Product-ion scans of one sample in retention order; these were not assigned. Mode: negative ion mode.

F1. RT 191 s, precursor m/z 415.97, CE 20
- 131.00 = 6
- 179.10 = 6
- 242.99 = 12
- 245.98 = 5
- 252.04 = 22
- 266.44 = 6
- 292.03 = 11
- 311.96 = 23
- 316.01 = 7
- 317.95 = 8
- 318.16 = 10
- 320.32 = 20
- 327.95 = 6
- 332.01 = 4
- 335.95 = 32
- 355.90 = 15
- 368.14 = 7
- 377.94 = 6
- 395.98 = 25
- 397.89 = 7
- 415.92 = 100
- 416.23 = 15

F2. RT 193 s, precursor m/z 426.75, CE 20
- 214.98 = 5
- 263.03 = 5
- 282.92 = 7
- 299.00 = 9
- 300.98 = 8
- 303.06 = 16
- 307.01 = 11
- 308.95 = 5
- 318.92 = 5
- 322.98 = 10
- 327.00 = 12
- 339.00 = 4
- 340.97 = 6
- 343.05 = 11
- 346.97 = 19
- 362.95 = 8
- 366.96 = 21
- 378.94 = 5
- 386.95 = 22
- 406.94 = 40
- 408.90 = 10
- 426.91 = 100

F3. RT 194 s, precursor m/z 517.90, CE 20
- 172.16 = 10
- 221.02 = 10
- 280.97 = 34
- 305.97 = 10
- 317.12 = 9
- 334.05 = 29
- 353.96 = 14
- 364.01 = 10
- 366.05 = 10
- 373.89 = 37
- 389.89 = 17
- 397.95 = 20
- 406.05 = 17
- 409.96 = 10
- 411.99 = 18
- 437.91 = 23
- 457.89 = 15
- 477.99 = 26
- 489.88 = 10
- 497.93 = 31
- 517.95 = 100
- 518.27 = 24

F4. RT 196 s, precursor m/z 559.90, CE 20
- 193.10 = 15
- 222.97 = 16
- 242.99 = 19
- 283.01 = 18
- 303.03 = 30
- 306.96 = 14
- 310.00 = 42
- 315.95 = 31
- 322.94 = 20
- 344.00 = 20
- 375.92 = 20
- 376.11 = 23
- 397.10 = 17
- 414.95 = 14
- 415.95 = 38
- 435.95 = 19
- 439.90 = 23
- 499.92 = 19
- 513.68 = 17
- 519.91 = 28
- 559.90 = 100
- 560.28 = 16

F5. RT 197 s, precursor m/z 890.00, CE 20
- 329.97 = 38
- 342.94 = 58
- 343.90 = 33
- 376.93 = 50
- 387.11 = 62
- 417.95 = 50
- 455.86 = 33
- 460.83 = 33
- 470.99 = 42
- 481.98 = 50
- 487.00 = 62
- 520.87 = 50
- 565.97 = 46
- 590.86 = 42
- 599.92 = 58
- 605.76 = 50
- 614.02 = 42
- 633.95 = 92
- 685.86 = 100
- 765.92 = 100
- 781.77 = 58
- 869.79 = 50

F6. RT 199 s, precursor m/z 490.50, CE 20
- 172.10 = 36
- 299.05 = 23
- 303.02 = 31
- 307.02 = 30
- 315.04 = 46
- 316.01 = 36
- 317.24 = 26
- 322.95 = 23
- 346.95 = 30
- 366.95 = 99
- 370.96 = 24
- 376.94 = 67
- 385.04 = 36
- 390.95 = 21
- 406.90 = 32
- 410.92 = 41
- 430.92 = 100
- 450.97 = 57
- 462.88 = 21
- 470.92 = 66
- 472.89 = 25
- 490.14 = 22

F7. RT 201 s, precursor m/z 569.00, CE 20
- 301.04 = 12
- 320.99 = 14
- 331.09 = 13
- 343.09 = 14
- 349.00 = 12
- 357.08 = 15
- 358.95 = 14
- 360.96 = 18
- 364.94 = 28
- 374.90 = 14
- 384.92 = 37
- 402.96 = 14
- 404.96 = 18
- 406.90 = 12
- 424.89 = 25
- 448.90 = 18
- 450.86 = 12
- 488.96 = 45
- 508.94 = 22
- 528.86 = 12
- 548.91 = 24
- 568.90 = 100

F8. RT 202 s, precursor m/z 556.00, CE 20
- 138.08 = 18
- 152.98 = 17
- 236.98 = 36
- 239.00 = 83
- 257.06 = 33
- 259.05 = 30
- 278.99 = 46
- 298.95 = 37
- 319.00 = 30
- 339.75 = 36
- 344.02 = 21
- 391.97 = 68
- 395.97 = 18
- 411.95 = 26
- 417.90 = 28
- 431.92 = 22
- 440.09 = 49
- 476.05 = 24
- 495.95 = 42
- 535.90 = 100
- 555.93 = 100
- 556.17 = 36

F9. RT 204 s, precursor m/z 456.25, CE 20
- 137.09 = 9
- 157.01 = 21
- 159.11 = 15
- 179.10 = 17
- 181.04 = 17
- 260.20 = 13
- 283.02 = 12
- 284.25 = 100
- 302.15 = 7
- 316.06 = 11
- 320.01 = 9
- 327.94 = 14
- 332.02 = 20
- 332.91 = 6
- 354.04 = 7
- 356.03 = 7
- 375.90 = 10
- 382.02 = 9
- 396.01 = 9
- 416.00 = 21
- 435.86 = 7
- 455.98 = 72

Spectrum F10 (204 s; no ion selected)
- 405.36 = 50
- 454.69 = 100
- 560.00 = 90
- 628.75 = 80

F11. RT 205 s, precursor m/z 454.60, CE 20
- 235.07 = 11
- 291.04 = 23
- 298.92 = 17
- 305.03 = 22
- 310.98 = 100
- 314.96 = 17
- 326.98 = 9
- 330.98 = 43
- 334.97 = 14
- 349.04 = 13
- 351.01 = 18
- 354.95 = 30
- 370.97 = 14
- 374.90 = 19
- 386.97 = 10
- 394.91 = 45
- 406.97 = 11
- 414.97 = 38
- 416.89 = 12
- 434.95 = 27
- 436.85 = 14
- 454.92 = 93

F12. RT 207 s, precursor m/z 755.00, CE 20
- 327.06 = 69
- 398.95 = 39
- 414.98 = 47
- 420.90 = 42
- 449.80 = 33
- 451.00 = 30
- 462.90 = 45
- 470.95 = 44
- 486.92 = 30
- 490.98 = 33
- 522.93 = 51
- 530.86 = 48
- 550.93 = 67
- 568.88 = 33
- 570.90 = 39
- 590.90 = 46
- 654.90 = 32
- 694.92 = 50
- 714.87 = 36
- 734.90 = 56
- 736.86 = 48
- 754.88 = 100

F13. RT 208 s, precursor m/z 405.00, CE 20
- 172.14 = 33
- 186.09 = 31
- 240.99 = 13
- 255.00 = 10
- 261.05 = 19
- 278.97 = 13
- 280.99 = 23
- 296.98 = 10
- 301.03 = 15
- 305.09 = 25
- 317.01 = 12
- 324.95 = 16
- 336.99 = 7
- 339.00 = 7
- 340.96 = 16
- 345.04 = 38
- 358.97 = 8
- 359.19 = 12
- 361.01 = 8
- 364.90 = 13
- 384.98 = 37
- 404.95 = 100

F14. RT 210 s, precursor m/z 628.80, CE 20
- 311.03 = 18
- 325.08 = 22
- 330.96 = 38
- 377.00 = 18
- 378.96 = 20
- 384.95 = 29
- 386.95 = 24
- 404.97 = 24
- 418.97 = 18
- 424.93 = 27
- 435.00 = 19
- 444.89 = 57
- 460.94 = 18
- 464.88 = 30
- 484.88 = 26
- 488.92 = 22
- 528.90 = 19
- 568.95 = 27
- 588.90 = 40
- 608.95 = 37
- 610.76 = 49
- 628.86 = 100

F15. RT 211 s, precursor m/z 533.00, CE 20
- 308.99 = 28
- 321.01 = 28
- 323.04 = 14
- 328.97 = 25
- 338.92 = 12
- 340.98 = 12
- 346.97 = 17
- 349.01 = 37
- 350.91 = 12
- 368.97 = 46
- 384.89 = 12
- 388.95 = 35
- 392.93 = 23
- 408.94 = 26
- 412.95 = 18
- 432.96 = 30
- 453.01 = 28
- 472.92 = 33
- 492.86 = 22
- 512.90 = 34
- 514.94 = 13
- 532.90 = 100

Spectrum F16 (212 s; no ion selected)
- 407.73 = 100

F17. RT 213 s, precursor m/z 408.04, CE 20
- 151.03 = 7
- 163.00 = 8
- 171.00 = 8
- 235.03 = 12
- 257.01 = 10
- 275.90 = 13
- 292.91 = 13
- 293.89 = 36
- 308.01 = 8
- 310.91 = 8
- 311.90 = 33
- 328.02 = 11
- 330.08 = 8
- 343.99 = 7
- 347.96 = 25
- 362.05 = 24
- 362.41 = 8
- 367.96 = 10
- 371.89 = 7
- 387.95 = 28
- 389.86 = 16
- 407.91 = 100

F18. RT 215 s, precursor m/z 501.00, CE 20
- 243.17 = 16
- 304.97 = 24
- 309.01 = 11
- 312.99 = 16
- 316.93 = 42
- 326.97 = 12
- 332.95 = 19
- 336.97 = 24
- 340.99 = 17
- 352.94 = 15
- 356.97 = 46
- 377.02 = 73
- 400.96 = 16
- 414.85 = 17
- 416.90 = 10
- 420.95 = 28
- 440.95 = 52
- 460.90 = 21
- 480.92 = 59
- 482.88 = 17
- 500.89 = 55
- 501.26 = 100

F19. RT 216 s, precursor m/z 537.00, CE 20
- 168.95 = 15
- 308.98 = 12
- 309.19 = 22
- 316.95 = 16
- 322.98 = 13
- 325.09 = 16
- 332.98 = 16
- 352.99 = 54
- 366.99 = 18
- 372.98 = 48
- 390.99 = 22
- 392.92 = 37
- 396.86 = 14
- 412.92 = 25
- 416.90 = 21
- 437.08 = 27
- 456.90 = 37
- 476.92 = 14
- 496.91 = 14
- 498.89 = 13
- 516.89 = 39
- 536.91 = 100

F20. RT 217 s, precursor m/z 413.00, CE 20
- 217.04 = 5
- 237.05 = 5
- 269.02 = 6
- 284.99 = 9
- 286.98 = 5
- 289.01 = 10
- 305.06 = 7
- 308.98 = 17
- 312.96 = 7
- 317.12 = 15
- 317.34 = 5
- 323.05 = 9
- 326.96 = 9
- 328.99 = 17
- 332.99 = 13
- 349.02 = 12
- 352.97 = 20
- 367.11 = 13
- 372.98 = 18
- 392.91 = 23
- 394.96 = 9
- 412.91 = 100

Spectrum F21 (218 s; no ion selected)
- 427.40 = 60
- 447.18 = 100
- 480.36 = 50
- 680.29 = 30

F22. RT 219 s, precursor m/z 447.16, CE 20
- 243.17 = 11
- 272.95 = 9
- 283.04 = 14
- 295.00 = 9
- 301.07 = 29
- 303.07 = 29
- 321.07 = 10
- 322.98 = 43
- 326.97 = 21
- 336.90 = 22
- 341.03 = 19
- 342.96 = 30
- 346.97 = 29
- 357.00 = 10
- 362.96 = 16
- 367.01 = 23
- 378.95 = 16
- 386.93 = 23
- 406.99 = 37
- 426.89 = 45
- 429.02 = 22
- 446.91 = 100

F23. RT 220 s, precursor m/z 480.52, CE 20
- 255.23 = 37
- 283.26 = 57
- 307.00 = 11
- 309.10 = 12
- 313.05 = 17
- 316.99 = 25
- 328.91 = 8
- 336.96 = 25
- 341.00 = 11
- 352.96 = 12
- 354.93 = 11
- 356.93 = 25
- 360.96 = 8
- 377.00 = 25
- 380.94 = 8
- 396.96 = 13
- 400.94 = 15
- 412.77 = 13
- 420.91 = 10
- 440.93 = 27
- 460.89 = 28
- 480.89 = 100

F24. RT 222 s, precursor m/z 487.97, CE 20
- 171.00 = 25
- 191.02 = 18
- 231.05 = 18
- 271.04 = 20
- 302.11 = 19
- 304.02 = 18
- 313.23 = 15
- 314.19 = 27
- 314.99 = 34
- 317.99 = 13
- 324.02 = 45
- 344.00 = 21
- 346.05 = 17
- 360.00 = 16
- 384.00 = 13
- 427.89 = 28
- 430.00 = 16
- 441.97 = 16
- 447.91 = 29
- 467.92 = 29
- 469.96 = 26
- 487.94 = 100

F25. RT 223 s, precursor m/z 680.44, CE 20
- 303.04 = 33
- 321.09 = 75
- 344.92 = 63
- 374.91 = 33
- 390.85 = 37
- 395.00 = 41
- 397.14 = 31
- 400.95 = 59
- 406.92 = 59
- 408.88 = 63
- 418.80 = 47
- 420.93 = 55
- 427.90 = 41
- 456.89 = 100
- 475.25 = 59
- 496.88 = 55
- 510.90 = 35
- 536.94 = 33
- 556.87 = 35
- 560.91 = 53
- 621.01 = 41
- 660.86 = 71

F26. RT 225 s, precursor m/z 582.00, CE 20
- 304.97 = 100
- 324.97 = 25
- 336.94 = 8
- 339.94 = 8
- 352.94 = 12
- 368.97 = 13
- 375.93 = 10
- 378.00 = 35
- 385.94 = 8
- 393.98 = 14
- 397.97 = 11
- 421.89 = 9
- 437.92 = 14
- 457.90 = 18
- 496.94 = 8
- 497.98 = 10
- 501.89 = 10
- 513.74 = 17
- 538.03 = 10
- 561.92 = 16
- 581.91 = 59
- 582.30 = 15

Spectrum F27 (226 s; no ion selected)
- 419.40 = 100
- 595.50 = 100

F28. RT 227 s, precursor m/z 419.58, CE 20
- 135.05 = 9
- 156.08 = 9
- 172.12 = 95
- 181.02 = 7
- 200.11 = 94
- 200.46 = 7
- 202.99 = 11
- 247.10 = 10
- 305.99 = 8
- 316.06 = 11
- 319.98 = 13
- 321.94 = 7
- 323.93 = 13
- 332.07 = 11
- 337.07 = 8
- 340.05 = 17
- 359.99 = 24
- 378.96 = 11
- 379.94 = 23
- 399.94 = 28
- 419.33 = 13
- 419.95 = 100

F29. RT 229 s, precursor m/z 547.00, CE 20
- 303.00 = 21
- 315.01 = 17
- 318.95 = 20
- 342.94 = 39
- 354.95 = 16
- 356.94 = 23
- 358.99 = 15
- 363.00 = 40
- 378.98 = 14
- 382.96 = 43
- 402.93 = 45
- 406.95 = 16
- 422.95 = 26
- 426.94 = 22
- 442.90 = 14
- 446.94 = 24
- 466.88 = 27
- 468.89 = 14
- 486.91 = 34
- 506.90 = 35
- 526.86 = 43
- 546.89 = 100

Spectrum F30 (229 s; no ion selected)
- 430.60 = 100

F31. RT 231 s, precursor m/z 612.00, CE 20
- 298.08 = 16
- 311.11 = 16
- 316.02 = 14
- 319.98 = 20
- 337.40 = 17
- 342.96 = 19
- 403.93 = 18
- 408.03 = 24
- 423.98 = 14
- 426.02 = 21
- 429.95 = 14
- 445.91 = 26
- 447.88 = 30
- 467.92 = 20
- 471.84 = 20
- 491.92 = 17
- 531.92 = 16
- 549.90 = 14
- 551.88 = 24
- 571.92 = 19
- 591.91 = 30
- 611.91 = 100

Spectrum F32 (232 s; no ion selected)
- 474.50 = 27
- 487.00 = 100

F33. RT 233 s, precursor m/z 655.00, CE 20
- 309.19 = 32
- 315.03 = 45
- 325.06 = 24
- 328.99 = 19
- 331.10 = 22
- 347.08 = 44
- 405.04 = 29
- 426.92 = 22
- 450.91 = 29
- 462.92 = 26
- 466.90 = 20
- 470.95 = 20
- 490.94 = 47
- 510.90 = 41
- 514.89 = 24
- 534.95 = 22
- 554.99 = 42
- 594.95 = 22
- 614.91 = 26
- 634.92 = 52
- 636.93 = 31
- 654.93 = 100

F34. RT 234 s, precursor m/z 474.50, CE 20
- 214.15 = 17
- 300.99 = 17
- 305.02 = 20
- 306.96 = 24
- 307.05 = 14
- 311.04 = 20
- 327.02 = 17
- 330.95 = 31
- 333.01 = 14
- 350.96 = 23
- 353.12 = 39
- 355.05 = 25
- 387.00 = 16
- 390.93 = 18
- 394.98 = 49
- 411.03 = 16
- 414.93 = 46
- 426.87 = 20
- 434.91 = 20
- 454.89 = 44
- 456.90 = 27
- 474.20 = 100

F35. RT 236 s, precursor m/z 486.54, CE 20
- 302.98 = 21
- 313.08 = 13
- 314.48 = 12
- 316.97 = 15
- 322.99 = 40
- 335.07 = 7
- 341.00 = 8
- 342.93 = 33
- 347.02 = 8
- 358.91 = 16
- 361.00 = 11
- 363.01 = 29
- 382.92 = 31
- 386.92 = 9
- 390.84 = 14
- 406.93 = 23
- 423.02 = 11
- 426.90 = 19
- 446.90 = 31
- 459.00 = 10
- 466.99 = 24
- 486.90 = 100

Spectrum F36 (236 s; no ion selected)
- 480.83 = 100
- 555.00 = 100

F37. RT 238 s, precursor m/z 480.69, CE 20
- 255.26 = 20
- 283.23 = 11
- 309.06 = 17
- 313.01 = 10
- 316.99 = 26
- 317.35 = 9
- 318.99 = 15
- 324.97 = 8
- 333.07 = 10
- 336.98 = 28
- 338.92 = 11
- 346.97 = 9
- 356.98 = 26
- 376.96 = 9
- 380.96 = 17
- 396.92 = 10
- 400.89 = 17
- 412.77 = 9
- 420.93 = 24
- 440.90 = 32
- 460.87 = 27
- 480.93 = 100

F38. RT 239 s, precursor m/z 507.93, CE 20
- 211.00 = 13
- 221.05 = 13
- 230.94 = 19
- 293.18 = 28
- 314.02 = 15
- 317.98 = 15
- 334.95 = 48
- 335.34 = 16
- 337.92 = 22
- 344.10 = 27
- 363.99 = 22
- 365.94 = 13
- 381.88 = 13
- 383.92 = 18
- 387.94 = 21
- 423.97 = 15
- 427.94 = 41
- 447.89 = 19
- 467.91 = 46
- 487.98 = 36
- 507.92 = 100
- 508.29 = 24

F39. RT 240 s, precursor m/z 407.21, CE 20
- 231.08 = 7
- 243.06 = 5
- 263.06 = 7
- 274.88 = 16
- 278.97 = 5
- 292.89 = 15
- 301.05 = 6
- 302.97 = 12
- 305.00 = 6
- 307.03 = 10
- 310.86 = 8
- 311.09 = 9
- 318.96 = 14
- 323.01 = 11
- 327.01 = 11
- 337.05 = 4
- 346.95 = 24
- 361.08 = 7
- 366.99 = 15
- 386.94 = 30
- 388.79 = 20
- 406.96 = 100

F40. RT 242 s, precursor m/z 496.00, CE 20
- 178.98 = 9
- 198.97 = 15
- 215.01 = 11
- 219.00 = 29
- 230.99 = 11
- 242.97 = 12
- 263.10 = 11
- 303.97 = 13
- 316.10 = 8
- 323.19 = 76
- 324.00 = 14
- 331.92 = 11
- 344.15 = 10
- 349.90 = 8
- 369.97 = 9
- 371.97 = 26
- 395.99 = 12
- 415.92 = 17
- 435.89 = 22
- 455.93 = 15
- 475.91 = 12
- 495.97 = 100

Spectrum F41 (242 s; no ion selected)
- 420.50 = 13
- 431.29 = 100
- 481.50 = 13
- 524.68 = 100
- 568.29 = 20

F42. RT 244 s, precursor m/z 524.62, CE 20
- 113.01 = 11
- 283.24 = 12
- 313.01 = 21
- 320.99 = 16
- 332.99 = 15
- 340.98 = 24
- 350.96 = 12
- 360.97 = 26
- 370.92 = 11
- 372.93 = 26
- 380.97 = 27
- 384.94 = 20
- 392.92 = 18
- 396.89 = 12
- 400.93 = 15
- 404.90 = 16
- 424.94 = 18
- 444.93 = 21
- 464.87 = 18
- 484.92 = 37
- 504.93 = 49
- 524.92 = 100

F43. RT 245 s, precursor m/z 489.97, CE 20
- 172.11 = 28
- 213.15 = 5
- 233.02 = 5
- 255.21 = 5
- 302.10 = 6
- 303.99 = 5
- 316.05 = 4
- 317.11 = 12
- 318.01 = 5
- 321.05 = 4
- 341.98 = 5
- 345.93 = 5
- 365.98 = 7
- 370.00 = 8
- 389.96 = 5
- 404.08 = 4
- 409.96 = 17
- 425.93 = 5
- 429.91 = 11
- 449.91 = 6
- 469.90 = 16
- 490.01 = 100

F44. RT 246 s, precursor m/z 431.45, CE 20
- 172.15 = 38
- 239.00 = 24
- 247.00 = 32
- 252.05 = 42
- 286.94 = 46
- 295.32 = 34
- 298.93 = 38
- 306.97 = 36
- 311.03 = 72
- 330.97 = 34
- 340.98 = 24
- 342.94 = 64
- 350.97 = 50
- 351.93 = 24
- 370.98 = 48
- 371.92 = 26
- 385.21 = 82
- 390.91 = 64
- 392.00 = 24
- 410.91 = 100
- 411.89 = 32
- 413.86 = 40

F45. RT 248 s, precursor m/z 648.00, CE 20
- 172.18 = 29
- 311.01 = 21
- 317.07 = 23
- 331.00 = 27
- 386.05 = 18
- 415.05 = 18
- 423.91 = 20
- 433.10 = 61
- 443.93 = 24
- 461.93 = 18
- 463.91 = 32
- 474.19 = 26
- 474.94 = 17
- 479.91 = 18
- 483.93 = 42
- 502.03 = 20
- 502.97 = 17
- 527.86 = 48
- 547.89 = 36
- 589.87 = 21
- 627.97 = 54
- 647.92 = 100

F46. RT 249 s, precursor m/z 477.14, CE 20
- 301.01 = 8
- 306.97 = 6
- 309.01 = 8
- 313.05 = 18
- 331.01 = 7
- 332.99 = 17
- 347.02 = 6
- 348.95 = 7
- 351.00 = 7
- 352.98 = 12
- 356.97 = 8
- 368.97 = 10
- 372.97 = 15
- 376.93 = 17
- 390.99 = 7
- 392.94 = 9
- 396.94 = 37
- 412.90 = 6
- 416.95 = 29
- 436.93 = 51
- 456.93 = 43
- 476.94 = 100

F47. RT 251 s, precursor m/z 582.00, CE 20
- 172.11 = 17
- 304.96 = 80
- 310.01 = 16
- 325.02 = 14
- 342.02 = 14
- 356.02 = 17
- 370.02 = 13
- 377.96 = 15
- 397.97 = 13
- 418.04 = 15
- 437.97 = 28
- 441.96 = 14
- 461.92 = 18
- 474.01 = 12
- 481.95 = 19
- 501.89 = 26
- 513.84 = 17
- 521.90 = 25
- 541.92 = 46
- 561.91 = 37
- 581.91 = 100
- 582.23 = 19

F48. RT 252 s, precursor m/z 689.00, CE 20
- 345.03 = 15
- 398.89 = 12
- 435.08 = 23
- 436.96 = 30
- 440.97 = 19
- 444.97 = 18
- 464.93 = 14
- 474.34 = 16
- 482.88 = 16
- 484.97 = 19
- 504.92 = 21
- 524.91 = 26
- 528.91 = 21
- 560.90 = 14
- 568.90 = 27
- 588.94 = 18
- 604.98 = 17
- 608.90 = 26
- 628.91 = 25
- 648.89 = 21
- 668.90 = 38
- 688.91 = 100

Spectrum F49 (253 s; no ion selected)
- 405.25 = 100
- 523.50 = 13
- 568.71 = 20

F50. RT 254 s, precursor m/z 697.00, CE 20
- 424.95 = 13
- 432.99 = 23
- 452.92 = 23
- 472.93 = 20
- 490.94 = 17
- 492.93 = 37
- 508.92 = 16
- 510.92 = 14
- 512.94 = 24
- 530.96 = 14
- 532.96 = 23
- 536.89 = 24
- 552.92 = 20
- 556.91 = 20
- 572.97 = 14
- 576.92 = 27
- 596.92 = 17
- 616.89 = 30
- 636.89 = 29
- 656.85 = 28
- 676.92 = 27
- 696.90 = 100

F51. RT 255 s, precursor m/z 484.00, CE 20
- 311.14 = 5
- 312.28 = 100
- 312.91 = 6
- 336.02 = 3
- 463.91 = 2
- 483.93 = 6

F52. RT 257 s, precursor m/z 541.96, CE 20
- 243.04 = 40
- 245.05 = 81
- 255.20 = 47
- 256.33 = 52
- 257.25 = 30
- 257.45 = 29
- 265.00 = 36
- 288.90 = 38
- 308.99 = 40
- 338.01 = 39
- 375.94 = 34
- 377.93 = 34
- 397.89 = 35
- 401.96 = 28
- 461.89 = 38
- 481.97 = 47
- 482.28 = 28
- 501.86 = 56
- 521.93 = 63
- 523.80 = 29
- 541.92 = 100
- 542.20 = 45

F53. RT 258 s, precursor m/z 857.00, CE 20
- 303.09 = 50
- 317.00 = 50
- 351.10 = 52
- 369.00 = 50
- 383.00 = 52
- 399.02 = 65
- 414.91 = 65
- 418.89 = 67
- 458.81 = 52
- 516.84 = 52
- 564.90 = 52
- 567.00 = 52
- 572.92 = 100
- 584.90 = 55
- 588.84 = 67
- 632.91 = 50
- 672.94 = 88
- 719.20 = 60
- 736.90 = 90
- 770.75 = 52
- 776.90 = 58
- 856.89 = 65

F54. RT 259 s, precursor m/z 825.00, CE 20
- 407.01 = 38
- 432.85 = 39
- 459.05 = 52
- 496.89 = 32
- 508.88 = 40
- 514.89 = 29
- 517.04 = 30
- 538.97 = 50
- 552.92 = 70
- 561.01 = 45
- 584.91 = 29
- 600.89 = 36
- 616.95 = 46
- 620.91 = 30
- 644.87 = 37
- 658.90 = 34
- 724.89 = 56
- 744.95 = 32
- 764.85 = 64
- 784.88 = 49
- 804.89 = 30
- 824.84 = 100

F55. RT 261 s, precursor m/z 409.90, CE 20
- 131.03 = 77
- 132.99 = 11
- 173.01 = 7
- 195.00 = 6
- 214.15 = 12
- 237.04 = 8
- 248.23 = 8
- 302.06 = 10
- 304.07 = 13
- 305.98 = 21
- 310.02 = 8
- 325.22 = 9
- 330.02 = 32
- 342.00 = 10
- 349.97 = 32
- 364.12 = 23
- 369.98 = 36
- 382.10 = 8
- 390.01 = 46
- 390.45 = 8
- 409.96 = 100
- 410.23 = 18

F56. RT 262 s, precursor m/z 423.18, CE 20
- 155.00 = 4
- 250.95 = 4
- 255.06 = 4
- 278.98 = 12
- 299.02 = 49
- 303.00 = 19
- 315.07 = 13
- 316.97 = 17
- 318.97 = 23
- 323.02 = 18
- 335.01 = 5
- 337.07 = 7
- 338.98 = 8
- 343.00 = 26
- 352.95 = 4
- 355.01 = 5
- 359.08 = 30
- 362.96 = 31
- 363.37 = 6
- 382.96 = 35
- 402.95 = 36
- 422.93 = 100

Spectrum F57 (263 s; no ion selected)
- 412.40 = 29
- 490.29 = 29
- 508.71 = 14
- 544.00 = 100
- 649.00 = 38
- 718.71 = 29

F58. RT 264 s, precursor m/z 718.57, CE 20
- 416.95 = 17
- 448.90 = 19
- 467.01 = 20
- 470.94 = 24
- 492.92 = 17
- 494.90 = 22
- 514.94 = 27
- 532.90 = 22
- 534.90 = 39
- 552.92 = 20
- 554.93 = 22
- 558.91 = 29
- 572.96 = 21
- 578.91 = 19
- 594.96 = 17
- 598.87 = 26
- 618.84 = 45
- 638.88 = 26
- 658.90 = 32
- 678.90 = 30
- 698.87 = 34
- 718.86 = 100

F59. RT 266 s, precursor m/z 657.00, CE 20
- 312.31 = 100
- 345.06 = 13
- 357.16 = 13
- 365.03 = 14
- 388.95 = 15
- 392.95 = 14
- 431.07 = 14
- 432.92 = 22
- 452.94 = 22
- 472.90 = 21
- 476.91 = 17
- 492.93 = 15
- 496.93 = 19
- 516.90 = 14
- 530.94 = 20
- 550.93 = 14
- 556.89 = 22
- 576.94 = 28
- 596.88 = 36
- 616.86 = 22
- 636.94 = 39
- 656.89 = 34

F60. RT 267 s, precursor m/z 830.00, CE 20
- 313.16 = 37
- 336.00 = 28
- 346.91 = 25
- 404.97 = 24
- 408.04 = 42
- 432.98 = 25
- 505.95 = 57
- 511.92 = 26
- 559.89 = 28
- 603.96 = 35
- 625.90 = 45
- 645.93 = 33
- 663.89 = 33
- 665.98 = 28
- 669.95 = 38
- 700.05 = 28
- 721.97 = 38
- 750.00 = 30
- 769.84 = 26
- 789.84 = 38
- 809.86 = 36
- 829.82 = 100

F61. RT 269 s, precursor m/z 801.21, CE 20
- 306.99 = 41
- 341.00 = 42
- 408.95 = 35
- 414.92 = 34
- 471.00 = 36
- 472.86 = 45
- 476.93 = 37
- 512.95 = 33
- 516.93 = 50
- 540.86 = 39
- 556.92 = 55
- 574.93 = 41
- 576.85 = 46
- 592.89 = 51
- 640.87 = 35
- 654.90 = 46
- 680.84 = 50
- 700.87 = 34
- 740.89 = 54
- 760.90 = 39
- 780.91 = 53
- 800.85 = 100

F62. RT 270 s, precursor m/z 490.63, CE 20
- 255.21 = 12
- 303.00 = 10
- 305.04 = 18
- 307.01 = 11
- 308.87 = 9
- 316.94 = 9
- 317.20 = 9
- 342.94 = 9
- 345.04 = 12
- 346.96 = 9
- 354.92 = 9
- 362.96 = 10
- 366.95 = 28
- 370.89 = 13
- 377.04 = 9
- 386.95 = 10
- 390.97 = 21
- 410.94 = 24
- 430.90 = 31
- 450.93 = 35
- 470.95 = 47
- 490.88 = 100

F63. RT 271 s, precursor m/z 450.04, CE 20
- 171.05 = 9
- 172.09 = 13
- 193.00 = 99
- 213.00 = 14
- 233.16 = 7
- 236.99 = 8
- 253.17 = 15
- 277.01 = 13
- 305.96 = 8
- 323.98 = 11
- 328.00 = 7
- 336.04 = 7
- 342.02 = 12
- 343.99 = 8
- 346.00 = 11
- 369.98 = 18
- 389.97 = 21
- 404.05 = 9
- 406.15 = 7
- 409.97 = 24
- 429.94 = 22
- 449.97 = 100

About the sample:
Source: Mus musculus
Instrument: ABI Sciex 5500 QTrap
Time: embryonic day 18.5
Material: embryonic eye lens
Genotype: Gpx4 knockout
Method: precursor scan 283, negative mode, C18
Run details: chromatography: Reversed phase; Thermo Accucore C18 (100 x 4.6mm, 2um); sample source: Eye lens tissue
Dataset: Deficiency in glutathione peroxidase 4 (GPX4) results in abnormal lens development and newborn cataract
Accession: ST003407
